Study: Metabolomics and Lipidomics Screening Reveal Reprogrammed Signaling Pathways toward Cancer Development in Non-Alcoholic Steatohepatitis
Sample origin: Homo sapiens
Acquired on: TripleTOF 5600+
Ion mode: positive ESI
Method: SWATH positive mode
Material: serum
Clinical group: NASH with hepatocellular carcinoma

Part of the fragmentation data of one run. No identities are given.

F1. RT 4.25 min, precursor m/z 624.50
610.186;1000
611.191;620
612.184;459
355.070;324
614.166;198
613.176;164
356.076;118
221.086;80
281.059;72
614.505;68
615.186;58
487.911;48
371.102;48
611.568;47
579.133;46
207.037;44
595.474;40
489.066;40

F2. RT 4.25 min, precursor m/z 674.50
429.089;1000
667.163;888
430.097;744
341.016;662
432.099;510
656.498;503
670.492;445
669.717;445
658.537;441
662.642;382
221.088;350
467.396;320
668.576;288
355.062;278
112.894;277
431.081;255
672.153;255
665.499;253

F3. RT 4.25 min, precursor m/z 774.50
758.221;1000
759.221;779
760.233;600
281.056;534
761.204;349
761.243;299
495.385;281
429.090;245
768.625;200
767.709;200
112.893;193
170.059;190
664.792;186
659.740;186
341.011;185
652.499;185
638.520;183
114.890;176

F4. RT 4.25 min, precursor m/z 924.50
908.264;1000
880.266;881
906.278;802
818.367;755
921.948;606
922.039;606
112.896;565
905.662;496
114.893;409
905.517;397
903.062;396
788.397;370
778.563;368
562.580;313
357.066;312
546.597;308
920.533;300
918.831;300

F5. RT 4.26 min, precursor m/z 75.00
59.049;1000
60.044;385
61.035;206
69.041;176
53.001;173
65.038;86
57.054;84
53.037;67
55.053;65
70.063;43
60.984;37
70.045;36
56.048;30
51.022;29
58.029;26

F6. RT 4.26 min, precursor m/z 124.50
86.097;1000
118.088;365
58.065;358
59.050;195
91.056;174
77.038;172
65.040;167
70.065;113
73.065;108
72.080;104
87.100;92
79.054;91
121.029;88
69.071;88
55.055;75
81.070;68
119.048;66
86.060;65

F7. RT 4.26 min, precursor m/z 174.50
136.074;1000
171.111;848
119.048;559
91.053;535
165.052;521
162.112;473
123.043;454
84.079;345
149.022;333
70.064;292
163.038;275
147.043;211
77.037;202
169.035;184
157.097;180
130.087;173
59.048;158
95.049;148

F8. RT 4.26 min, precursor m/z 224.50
205.160;1000
220.181;423
149.023;409
203.052;383
219.173;300
206.165;194
159.064;191
142.087;163
70.065;156
145.100;147
177.128;143
202.118;129
129.070;128
204.059;122
205.076;119
217.194;112
177.056;108
133.100;107

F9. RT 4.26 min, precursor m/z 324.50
203.052;1000
176.066;943
192.043;572
197.925;558
182.085;363
199.169;358
317.119;339
311.241;323
241.226;318
132.101;310
301.141;303
111.117;284
112.896;253
303.112;247
149.018;232
306.255;220
226.047;214
307.248;208

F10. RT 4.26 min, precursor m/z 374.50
355.071;1000
266.997;730
371.099;519
356.066;428
267.999;315
149.023;286
73.047;284
357.065;267
268.994;248
372.103;245
281.048;163
250.964;137
203.053;129
265.019;109
285.011;100
358.066;88
176.065;72
199.924;59

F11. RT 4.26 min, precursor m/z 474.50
445.119;1000
341.015;958
429.084;744
446.120;383
447.116;339
430.084;333
369.120;262
342.016;232
221.082;227
207.032;208
431.082;191
147.063;187
343.012;186
295.105;155
73.046;125
465.369;117
465.138;112
325.976;108

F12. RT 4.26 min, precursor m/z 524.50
281.051;1000
503.114;357
519.131;324
415.042;251
504.112;235
282.053;234
505.111;206
147.065;200
221.084;174
283.050;159
506.106;131
505.535;131
521.129;129
299.062;127
341.021;120
326.964;113
520.135;100
176.069;94

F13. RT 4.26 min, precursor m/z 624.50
610.188;1000
355.070;663
611.183;577
612.186;529
356.071;234
613.175;207
221.084;181
357.067;142
281.051;137
266.997;137
192.039;122
615.549;93
579.497;80
359.070;71
415.042;68
605.551;67
147.063;66
613.215;62

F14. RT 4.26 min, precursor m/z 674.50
429.083;1000
355.068;836
341.019;562
342.021;516
383.279;394
431.092;341
221.090;339
112.897;310
402.973;303
114.895;270
536.565;264
295.096;239
242.027;236
400.983;201
382.851;197
369.125;193
367.365;193
356.074;190

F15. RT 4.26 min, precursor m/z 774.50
758.222;1000
760.204;770
281.055;411
759.223;347
764.667;346
754.596;229
112.896;216
495.415;186
761.226;153
551.488;130
483.334;122
771.467;116
756.610;115
735.687;113
608.564;103
594.510;102
592.948;102
481.420;91

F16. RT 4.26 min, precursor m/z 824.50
822.729;1000
549.488;654
805.637;425
112.893;371
794.337;334
654.511;330
114.894;321
355.067;318
580.551;286
820.597;283
819.736;283
523.461;271
652.510;253
810.717;228
725.378;213
708.431;211
281.054;201
640.506;200

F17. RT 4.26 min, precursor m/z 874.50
858.676;1000
579.513;504
852.805;387
862.769;308
112.896;295
591.521;231
577.501;229
870.281;224
856.654;222
114.893;215
751.712;208
551.493;179
219.027;168
861.501;167
862.344;167
860.547;167
859.703;167
853.825;166

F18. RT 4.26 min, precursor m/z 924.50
902.812;1000
922.026;734
802.346;733
908.267;560
862.342;543
922.868;449
919.493;448
893.650;442
112.895;437
808.325;421
922.798;337
906.347;334
906.832;334
922.725;225
921.490;224
918.697;224
901.791;222
881.474;220

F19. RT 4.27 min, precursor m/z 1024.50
114.893;1000
1022.203;986
1005.458;978
901.630;926
883.630;917
112.898;745
1010.565;735
861.567;679
905.492;464
710.447;411
679.666;402
116.888;250
1017.346;246
1009.550;245
1002.455;244
972.422;240
967.654;240
916.519;234

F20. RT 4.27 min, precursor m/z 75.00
59.051;1000
60.045;522
61.036;273
69.042;258
53.003;81
55.055;52
60.082;45
72.083;36
65.039;34
51.025;33
53.039;28

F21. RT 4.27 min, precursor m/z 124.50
86.097;1000
118.087;810
58.065;471
73.066;314
59.049;312
77.039;255
65.038;253
69.070;216
91.055;200
121.029;193
55.054;169
93.060;166
57.034;141
84.044;133
55.020;130
103.053;124
59.072;122
115.061;117

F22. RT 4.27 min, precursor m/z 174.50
171.113;1000
136.076;927
165.055;763
123.045;758
162.114;742
91.052;719
70.064;424
119.049;423
84.079;393
163.041;382
149.022;382
147.045;340
77.039;331
125.108;304
169.034;301
170.101;274
157.099;266
166.068;262

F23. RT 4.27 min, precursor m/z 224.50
205.158;1000
149.023;496
220.181;306
203.051;305
219.173;277
142.084;236
129.068;211
145.100;172
206.158;161
111.115;142
165.059;138
177.126;138
204.061;135
119.084;128
91.055;127
121.028;122
207.033;121
214.088;121

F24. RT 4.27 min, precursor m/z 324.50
203.054;1000
197.924;930
301.153;821
176.065;713
111.117;631
132.101;628
192.039;587
112.895;526
307.259;489
174.985;368
114.895;365
226.044;342
302.095;320
295.231;316
313.274;309
69.068;309
96.921;304
317.111;292

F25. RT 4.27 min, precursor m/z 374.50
355.069;1000
266.998;824
371.099;503
356.067;450
357.066;266
267.998;238
149.021;233
73.046;197
268.993;189
281.049;188
372.103;185
203.051;122
250.965;102
358.065;84
176.062;68
285.010;58
199.922;58
147.064;44

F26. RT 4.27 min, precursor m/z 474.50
341.016;1000
147.063;471
445.118;439
342.019;355
73.045;320
429.097;254
343.011;253
221.081;223
207.028;201
281.048;191
324.991;176
446.115;172
430.082;170
112.893;164
295.100;156
208.032;121
447.117;120
431.089;103

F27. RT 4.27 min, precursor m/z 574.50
551.518;1000
112.894;390
313.276;377
355.069;356
223.082;353
221.082;334
208.016;305
333.970;279
566.521;252
371.118;226
571.694;224
562.607;223
555.894;221
523.465;215
281.067;178
552.520;166
550.391;165
535.197;163

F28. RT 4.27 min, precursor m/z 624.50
610.177;1000
355.067;748
611.175;547
612.178;435
356.066;277
357.068;220
221.083;203
400.990;122
281.047;109
615.150;107
327.279;103
613.185;97
369.120;95
358.057;93
295.103;81
282.054;79
371.098;76
415.038;72

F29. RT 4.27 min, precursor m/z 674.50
355.063;1000
655.586;539
430.083;521
652.508;440
495.355;383
341.011;375
431.089;320
112.897;287
221.080;287
343.011;268
429.081;238
266.993;221
192.038;214
665.733;198
652.788;196
383.315;187
207.031;180
222.081;172

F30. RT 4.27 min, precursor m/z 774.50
758.235;1000
759.226;841
760.231;651
761.224;349
772.298;286
765.669;284
355.079;238
767.643;224
752.823;189
219.026;187
505.108;180
429.093;167
755.799;157
281.051;144
503.115;129
507.409;129
764.630;126
758.659;126
